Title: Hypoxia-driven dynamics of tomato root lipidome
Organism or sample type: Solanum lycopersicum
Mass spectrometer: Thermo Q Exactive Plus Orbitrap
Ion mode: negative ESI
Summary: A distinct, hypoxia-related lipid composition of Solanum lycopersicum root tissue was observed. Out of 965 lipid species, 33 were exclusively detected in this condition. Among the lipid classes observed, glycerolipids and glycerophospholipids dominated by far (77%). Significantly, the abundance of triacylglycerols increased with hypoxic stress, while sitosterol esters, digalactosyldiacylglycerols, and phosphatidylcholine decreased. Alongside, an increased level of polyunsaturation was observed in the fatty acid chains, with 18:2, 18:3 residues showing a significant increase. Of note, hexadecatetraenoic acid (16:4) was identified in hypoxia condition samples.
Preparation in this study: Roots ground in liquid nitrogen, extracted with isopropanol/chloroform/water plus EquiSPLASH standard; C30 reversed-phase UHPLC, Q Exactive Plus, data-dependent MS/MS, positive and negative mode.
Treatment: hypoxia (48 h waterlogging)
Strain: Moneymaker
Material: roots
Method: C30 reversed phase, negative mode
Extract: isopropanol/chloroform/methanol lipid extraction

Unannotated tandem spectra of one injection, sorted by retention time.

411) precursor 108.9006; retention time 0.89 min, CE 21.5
mz,intensity
108.9006,999
83.1010,53
79.8216,46
70.5028,390
65.9826,56
60.2187,50
53.7164,56
50.5902,52
50.3543,48

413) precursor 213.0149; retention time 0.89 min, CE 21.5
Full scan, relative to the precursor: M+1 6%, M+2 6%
mz,intensity
213.0147,999
197.9911,325
171.0657,45
169.1224,21
169.0860,24
168.9895,16
129.0542,24
128.9581,112
125.0956,10
96.9206,8
94.9234,20
68.9169,7

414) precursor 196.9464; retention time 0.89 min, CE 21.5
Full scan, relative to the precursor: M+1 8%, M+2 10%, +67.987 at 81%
mz,intensity
182.0038,60
165.0180,55
153.1272,12
153.0909,54
150.9154,10
135.0803,11
129.0543,103
126.9035,14
125.0962,18
112.9842,999
109.0281,12
95.0490,12
94.9253,15

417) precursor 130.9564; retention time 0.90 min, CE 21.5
mz,intensity
115.9192,921
113.9248,957
100.9317,322
99.9243,605
87.0437,999
85.0642,540
70.0698,184
59.0486,527
57.0329,750

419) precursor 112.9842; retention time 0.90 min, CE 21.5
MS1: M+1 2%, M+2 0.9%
mz,intensity
112.9843,133
93.8318,20
84.9892,73
70.8323,110
68.9942,999
51.1362,17

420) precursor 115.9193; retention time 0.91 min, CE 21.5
mz,intensity
115.9193,999
99.9243,92

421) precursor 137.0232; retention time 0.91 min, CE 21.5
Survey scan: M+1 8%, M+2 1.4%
mz,intensity
137.0232,999
93.0442,17
93.0330,39

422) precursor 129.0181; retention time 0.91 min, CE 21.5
mz,intensity
129.0181,765
85.0281,355
79.0837,330
67.0172,826
57.0329,999

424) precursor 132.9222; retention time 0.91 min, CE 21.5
mz,intensity
132.9221,199
116.9193,31
115.9193,999
107.0345,13
100.9321,65

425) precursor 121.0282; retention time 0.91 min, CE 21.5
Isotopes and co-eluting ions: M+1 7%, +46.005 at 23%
mz,intensity
121.0281,999
69.4814,67

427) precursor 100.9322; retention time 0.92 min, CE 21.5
mz,intensity
100.9320,999
57.0332,23
50.0514,21

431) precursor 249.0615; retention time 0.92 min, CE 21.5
mz,intensity
180.9718,32
161.0587,26
161.0442,68
145.0128,27
117.0542,52
115.0021,91
112.9842,999
103.0385,37
99.0072,49
96.9205,22
72.9918,19
69.0644,82
69.0601,157
59.0123,23

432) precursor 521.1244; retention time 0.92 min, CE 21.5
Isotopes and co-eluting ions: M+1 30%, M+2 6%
mz,intensity
521.1240,999
516.0571,9
353.2011,9
347.2921,10
329.1387,22
280.0378,209
229.1390,8
163.0025,98
120.0152,11
73.0042,8
70.9735,7
57.9039,58

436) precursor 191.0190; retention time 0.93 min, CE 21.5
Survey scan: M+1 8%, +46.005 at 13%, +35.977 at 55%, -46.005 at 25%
mz,intensity
191.0186,80
176.0108,20
146.9373,40
130.0213,23
129.0180,999
112.9866,19
102.9473,57
101.0229,21
99.0071,124
85.0280,144
71.0122,20
67.0173,12
57.9970,12
57.0331,166

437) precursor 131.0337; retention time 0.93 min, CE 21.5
mz,intensity
131.0336,245
115.9192,755
113.9248,999
100.9323,264
99.9242,330
87.0436,567
85.0641,499
59.0487,336
57.0330,727

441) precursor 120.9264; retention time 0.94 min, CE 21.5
mz,intensity
104.9085,144
70.5258,999

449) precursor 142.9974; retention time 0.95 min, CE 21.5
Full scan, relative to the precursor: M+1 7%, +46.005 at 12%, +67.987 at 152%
mz,intensity
142.9976,999
124.9867,92
115.0022,76
113.9249,217
112.9545,61
98.9375,96
71.0123,231
59.0123,71

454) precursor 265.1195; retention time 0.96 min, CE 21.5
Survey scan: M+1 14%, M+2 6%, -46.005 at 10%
mz,intensity
221.1169,46
219.1130,450
193.0886,27
193.0650,40
146.8630,26
129.0175,50
112.9842,999
108.0259,30
99.0071,31
70.9293,139
68.0176,22

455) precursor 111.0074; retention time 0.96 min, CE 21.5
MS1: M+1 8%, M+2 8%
mz,intensity
111.0076,392
83.0123,999
77.0337,57
55.0175,116

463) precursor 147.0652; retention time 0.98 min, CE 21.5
mz,intensity
147.0650,999
117.9177,65
114.1429,34
102.9307,59
100.9248,39
99.0437,56
90.9320,69
90.9219,46
89.0227,107
88.9143,36
87.0072,39
71.0486,166
71.0121,63
59.0125,37

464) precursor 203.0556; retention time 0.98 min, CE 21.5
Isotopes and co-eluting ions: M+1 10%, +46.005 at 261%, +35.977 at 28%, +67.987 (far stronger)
mz,intensity
172.0394,109
171.1016,999
142.9972,82
141.0906,188
127.9737,96
118.9294,81
115.0022,411
103.0386,135
100.9864,185
99.0072,214
71.0123,164
59.0486,129
59.0123,281
57.0330,292

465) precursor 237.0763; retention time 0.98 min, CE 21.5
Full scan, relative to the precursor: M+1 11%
mz,intensity
237.0767,999
222.0168,6
209.0453,6
193.1229,9
193.0860,10
177.0190,5
151.0391,20
149.0231,13
147.0804,13
136.0153,12
133.0283,19
93.0330,21
80.9636,7

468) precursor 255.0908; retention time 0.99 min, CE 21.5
mz,intensity
237.1486,151
237.1131,137
211.1335,999
187.0966,152
183.1387,245
181.0863,188
170.0575,143
153.0544,169
136.0151,170
121.0283,220
109.0280,472
102.9554,581
101.0592,309
93.0331,155

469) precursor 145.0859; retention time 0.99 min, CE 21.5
mz,intensity
145.0858,979
143.0700,24
116.9274,38
116.9194,100
115.9193,999
115.0750,22
115.0023,26
101.9323,45
101.0592,103
100.9322,353
99.9240,54
99.0801,576
83.0486,51
59.0123,41

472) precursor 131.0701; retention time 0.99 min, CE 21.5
mz,intensity
131.0700,999
115.9193,199
113.9247,125
103.0748,21
101.0595,34
100.9322,75
99.9243,102
87.0437,87
85.0644,354
59.0486,22
59.0123,48
57.0330,38

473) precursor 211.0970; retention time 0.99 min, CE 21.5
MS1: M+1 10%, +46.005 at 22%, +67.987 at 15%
mz,intensity
211.0969,429
193.0857,30
179.0343,42
168.1103,21
168.0287,11
167.1437,20
167.1067,999
139.1118,26
99.0801,12
59.0125,14

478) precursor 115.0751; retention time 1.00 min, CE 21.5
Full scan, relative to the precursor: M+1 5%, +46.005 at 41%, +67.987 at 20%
mz,intensity
115.0750,999
99.9243,821
99.0437,203
97.9299,56
95.9456,31
71.0487,79
71.0122,80
68.9942,114
59.0123,53

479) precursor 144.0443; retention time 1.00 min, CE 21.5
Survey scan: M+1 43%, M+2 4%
mz,intensity
144.0443,999
116.9269,16
115.9193,421
101.0592,17
100.9321,161
99.0801,127
94.9184,6
83.0488,16
59.0123,6

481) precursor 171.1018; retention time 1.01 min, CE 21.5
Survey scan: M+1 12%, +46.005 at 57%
mz,intensity
171.1017,999
153.0909,33
142.0136,34
127.1114,73
127.0751,353
126.0183,17
112.0024,53
109.0642,24
102.9553,46
99.0801,25
84.0076,18
83.0123,75
59.0121,19
55.0173,12

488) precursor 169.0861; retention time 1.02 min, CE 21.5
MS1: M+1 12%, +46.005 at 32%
mz,intensity
169.0860,420
141.0906,21
126.0997,20
126.0908,12
125.0959,999
125.0597,14
123.0798,16
101.0592,36
99.0810,10
97.0644,30
83.0485,12
71.0486,41
69.0333,11
57.0330,16

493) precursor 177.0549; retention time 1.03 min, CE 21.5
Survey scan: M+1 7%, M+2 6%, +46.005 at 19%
mz,intensity
177.0544,961
163.0341,28
162.0312,999
134.0600,50
133.0646,63
133.0282,42
131.0699,46
115.9194,36
69.0327,26
57.0330,19

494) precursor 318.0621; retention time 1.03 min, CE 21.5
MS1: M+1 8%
mz,intensity
318.0620,999
303.0385,89
286.0364,13
282.1115,8
144.9228,10
116.0784,34
115.9195,13
115.0749,59
112.9843,51
111.1187,8
99.9243,15

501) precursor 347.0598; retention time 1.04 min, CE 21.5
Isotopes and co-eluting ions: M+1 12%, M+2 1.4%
mz,intensity
129.0545,12
112.9842,999
68.9942,66

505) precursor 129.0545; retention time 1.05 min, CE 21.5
mz,intensity
129.0546,999
85.0279,160
67.0174,206
64.9503,86
57.0329,211
53.0045,95

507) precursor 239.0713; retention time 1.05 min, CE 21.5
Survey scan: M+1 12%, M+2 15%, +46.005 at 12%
mz,intensity
239.0710,999
223.0278,10
211.0965,6
195.1383,141
195.1013,6
177.1276,7
167.1429,7
167.1067,8
151.1118,15
117.0333,10
101.0596,7
93.0331,280
83.0122,11
70.0947,33

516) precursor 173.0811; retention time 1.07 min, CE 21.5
mz,intensity
173.0811,999
155.1067,75
155.0701,52
142.9974,81
129.0910,70
127.1115,259
112.9864,69
111.0800,89
99.9242,54
99.0073,131
73.0279,52
71.0124,107
59.0123,521
57.0331,181

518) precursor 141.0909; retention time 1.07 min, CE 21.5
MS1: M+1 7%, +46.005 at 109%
mz,intensity
141.0909,999
123.0797,14
99.0801,67

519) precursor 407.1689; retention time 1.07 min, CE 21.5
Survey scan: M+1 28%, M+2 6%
mz,intensity
173.1171,42
173.0810,20
112.9842,999
99.9244,11
68.9942,69

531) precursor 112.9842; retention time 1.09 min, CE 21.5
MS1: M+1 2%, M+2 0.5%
mz,intensity
112.9842,92
70.7431,15
68.9942,999

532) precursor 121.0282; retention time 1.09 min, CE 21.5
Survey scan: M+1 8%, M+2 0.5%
mz,intensity
121.0282,999
70.8324,14

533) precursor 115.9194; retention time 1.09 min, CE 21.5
mz,intensity
115.9193,999
99.9243,95
70.3965,21

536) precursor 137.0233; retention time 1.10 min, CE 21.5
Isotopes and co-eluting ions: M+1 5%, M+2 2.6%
mz,intensity
137.0232,999
108.0202,11
93.0330,25

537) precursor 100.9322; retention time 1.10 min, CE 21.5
mz,intensity
101.0593,80
100.9321,999
100.9245,782
100.9028,10
99.9244,380

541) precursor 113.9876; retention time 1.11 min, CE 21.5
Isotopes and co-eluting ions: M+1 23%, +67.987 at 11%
mz,intensity
113.9875,153
97.9299,141
83.1191,36
78.0825,31
71.0486,48
69.9976,807
68.9942,999

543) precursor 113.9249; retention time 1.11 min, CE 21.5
mz,intensity
113.9249,999
97.9301,125
70.0993,22
69.9976,651
68.9942,683

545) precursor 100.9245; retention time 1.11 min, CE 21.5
mz,intensity
100.9245,999
90.9712,11

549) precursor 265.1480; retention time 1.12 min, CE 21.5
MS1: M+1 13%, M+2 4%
mz,intensity
265.1478,999
96.9583,13

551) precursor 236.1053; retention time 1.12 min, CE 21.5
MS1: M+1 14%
mz,intensity
236.1051,999
218.0943,11
192.1152,18
69.9113,12

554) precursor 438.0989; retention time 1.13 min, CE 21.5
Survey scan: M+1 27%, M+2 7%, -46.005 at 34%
mz,intensity
393.1012,999
358.0874,225
321.0794,14
320.0720,79
314.0988,28
240.1579,15
174.0417,16
171.9458,118
145.9300,25
144.9222,756
116.9271,215
115.9193,473
100.9321,245
99.9242,238

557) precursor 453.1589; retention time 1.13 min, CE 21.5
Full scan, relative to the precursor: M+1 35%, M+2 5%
mz,intensity
312.1808,15
159.0291,17
158.9744,999
125.8895,14
115.9194,360
112.9843,30
105.8803,15
100.9321,167

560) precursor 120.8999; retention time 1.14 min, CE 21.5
mz,intensity
120.9000,127
84.1558,74
69.6703,999

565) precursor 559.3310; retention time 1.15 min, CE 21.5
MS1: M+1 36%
mz,intensity
265.1478,999

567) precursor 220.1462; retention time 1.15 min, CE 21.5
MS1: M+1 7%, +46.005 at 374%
mz,intensity
220.1464,999
177.0910,6
121.0280,5
71.0487,10

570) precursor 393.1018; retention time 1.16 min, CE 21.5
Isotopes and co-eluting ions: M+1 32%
mz,intensity
393.1012,999
375.0892,24
336.0309,25
320.0724,49
298.7483,5
172.9537,16
171.9459,132
116.9271,46
115.9191,10
100.9243,17
99.9243,36

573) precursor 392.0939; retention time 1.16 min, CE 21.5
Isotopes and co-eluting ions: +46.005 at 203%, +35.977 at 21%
mz,intensity
392.0917,292
320.0719,265
255.2130,46
193.1869,40
171.9460,305
142.9430,62
127.9557,87
116.9272,403
115.9195,150
100.9322,56
99.9244,999
59.0018,39

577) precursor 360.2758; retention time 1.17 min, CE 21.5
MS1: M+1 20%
mz,intensity
315.1259,999
215.7774,606
99.9240,656

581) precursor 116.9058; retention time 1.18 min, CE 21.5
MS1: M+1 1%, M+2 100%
mz,intensity
116.9061,524
99.9243,999

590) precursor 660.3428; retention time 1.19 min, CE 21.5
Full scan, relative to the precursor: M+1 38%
mz,intensity
265.1479,999
70.7129,26

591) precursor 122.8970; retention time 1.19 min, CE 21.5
mz,intensity
122.8969,475
108.3051,235
77.7188,236
77.4492,240
74.6793,278
71.2238,241
70.4646,972
70.4602,999
66.4180,251
57.7922,225
56.6872,250

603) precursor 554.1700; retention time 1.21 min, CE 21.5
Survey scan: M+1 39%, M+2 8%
mz,intensity
158.9744,999
115.9194,285
100.9322,116
99.9246,11

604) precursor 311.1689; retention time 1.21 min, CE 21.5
mz,intensity
311.1685,999
293.2123,141
275.2016,56
211.1336,12
201.1126,89
185.1170,23
183.1017,9
171.1017,371
163.8389,22
139.1116,57

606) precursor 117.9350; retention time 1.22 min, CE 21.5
mz,intensity
111.1391,27
101.9228,79
100.9244,218
99.9243,999
96.8904,24

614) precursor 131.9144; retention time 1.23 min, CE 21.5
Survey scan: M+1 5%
mz,intensity
115.9193,999
100.9321,60
99.9242,264
56.9966,17

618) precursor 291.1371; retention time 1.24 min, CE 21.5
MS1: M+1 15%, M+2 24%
mz,intensity
200.9925,999

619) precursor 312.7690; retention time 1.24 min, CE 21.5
mz,intensity
295.2234,20
294.2154,73
268.7801,46
267.1605,34
256.7794,19
245.8342,19
173.8680,59
172.1052,74
171.1016,103
163.8392,999
129.8780,20
105.8719,18
91.0205,43
75.0072,36

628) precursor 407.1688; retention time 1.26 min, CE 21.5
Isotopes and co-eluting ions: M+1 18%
mz,intensity
349.8581,14
347.3069,13
261.7937,14
132.1613,13
112.9842,999
68.9943,77
55.0437,12
53.0463,12

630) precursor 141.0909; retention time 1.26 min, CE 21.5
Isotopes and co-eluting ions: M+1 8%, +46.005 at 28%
mz,intensity
141.0910,999
99.0802,65
97.2689,34
84.3641,28
73.3800,22
69.8496,149
69.8452,172

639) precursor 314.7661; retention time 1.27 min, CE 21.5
mz,intensity
313.0565,41
270.7767,49
233.8088,39
212.8229,46
199.0254,39
175.8655,77
165.8362,999
148.9979,37
135.0062,33
99.9243,44

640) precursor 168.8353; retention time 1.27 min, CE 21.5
mz,intensity
168.8352,999
134.8936,254
134.8640,68
125.0958,920
93.8927,26

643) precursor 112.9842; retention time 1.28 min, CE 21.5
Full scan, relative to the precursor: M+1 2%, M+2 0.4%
mz,intensity
112.9842,97
70.3986,13
68.9942,999

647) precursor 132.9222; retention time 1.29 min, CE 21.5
mz,intensity
132.9221,188
116.9194,42
115.9193,999
100.9320,55

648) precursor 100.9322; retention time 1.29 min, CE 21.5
mz,intensity
100.9321,999
70.1102,76

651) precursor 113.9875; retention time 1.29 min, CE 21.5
mz,intensity
113.9875,192
97.9298,307
69.9976,919
68.9942,999

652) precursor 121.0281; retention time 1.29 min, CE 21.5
mz,intensity
121.0281,999
87.1082,18

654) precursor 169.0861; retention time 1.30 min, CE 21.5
mz,intensity
169.0863,202
149.8288,27
134.8934,189
134.8643,61
125.0959,999
77.9700,25

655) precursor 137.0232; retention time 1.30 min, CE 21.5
mz,intensity
137.0232,999
109.0315,49
108.9990,54
93.0441,76
93.0331,155

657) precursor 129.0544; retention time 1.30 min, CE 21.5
mz,intensity
129.0549,999
87.8996,418
85.0279,585

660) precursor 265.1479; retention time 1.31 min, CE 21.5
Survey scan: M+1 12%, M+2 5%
mz,intensity
265.1478,999
96.9583,13

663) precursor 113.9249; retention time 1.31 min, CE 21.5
mz,intensity
113.9248,999
97.9299,108
76.9850,15
69.9976,327
68.9942,320

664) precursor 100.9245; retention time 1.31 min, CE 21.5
mz,intensity
100.9245,999
53.0152,8

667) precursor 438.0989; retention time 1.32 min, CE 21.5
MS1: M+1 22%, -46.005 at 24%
mz,intensity
435.4627,86
405.8869,88
393.1006,999
358.0862,99
325.3202,111
144.9221,851
116.9273,249
115.9192,512
100.9323,203
99.9243,338
70.0119,528
70.0076,350

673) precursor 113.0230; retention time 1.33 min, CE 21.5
mz,intensity
68.9942,999

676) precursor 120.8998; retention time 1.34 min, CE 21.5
mz,intensity
105.0977,999
75.9590,951

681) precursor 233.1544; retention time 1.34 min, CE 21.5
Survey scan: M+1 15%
mz,intensity
233.1544,999
220.0154,19
83.0488,31
75.0039,21

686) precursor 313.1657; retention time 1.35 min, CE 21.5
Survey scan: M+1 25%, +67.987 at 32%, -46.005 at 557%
mz,intensity
313.1678,999
295.2274,165
280.0110,134
267.1602,203
249.7411,164
226.2835,134
163.8390,154
91.0206,234
79.9558,155
75.0072,236
61.0918,129

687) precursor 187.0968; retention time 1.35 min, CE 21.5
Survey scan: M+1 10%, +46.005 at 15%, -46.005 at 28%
mz,intensity
187.0968,999
180.9895,43
166.7963,41
159.8927,67
158.8923,65
142.9280,70
140.9807,39
125.0957,420
115.9196,72
113.9252,251
99.9243,148
98.9379,95
97.9298,110
59.0125,37

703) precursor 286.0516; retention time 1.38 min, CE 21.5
mz,intensity
286.0526,105
262.0065,90
260.0716,999
249.9275,98
242.0608,264
216.2094,92
213.1340,97
166.9549,95
159.1185,82
116.9272,310
115.9195,500
99.9242,149

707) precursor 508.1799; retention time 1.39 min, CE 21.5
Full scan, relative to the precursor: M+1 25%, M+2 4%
mz,intensity
112.9842,999
68.9942,72

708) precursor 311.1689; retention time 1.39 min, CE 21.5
mz,intensity
311.1690,999
293.2116,80
275.2017,26
265.1476,9
254.2755,9
201.1122,47
198.0551,9
185.1175,12
183.1010,10
183.0128,9
171.1018,198
139.1120,38
69.0170,56
69.0128,160

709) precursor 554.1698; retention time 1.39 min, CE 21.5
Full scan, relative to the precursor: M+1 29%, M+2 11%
mz,intensity
550.8581,14
545.5647,16
359.8829,16
158.9744,999
145.8336,14
115.9193,268
100.9321,117
69.9979,150
64.9415,14

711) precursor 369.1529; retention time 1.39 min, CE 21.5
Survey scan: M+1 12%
mz,intensity
219.2851,48
188.4945,29
112.9842,999
97.2690,71
97.2636,49
71.1609,32
69.7073,27
68.9941,87
54.7491,28
52.6651,27
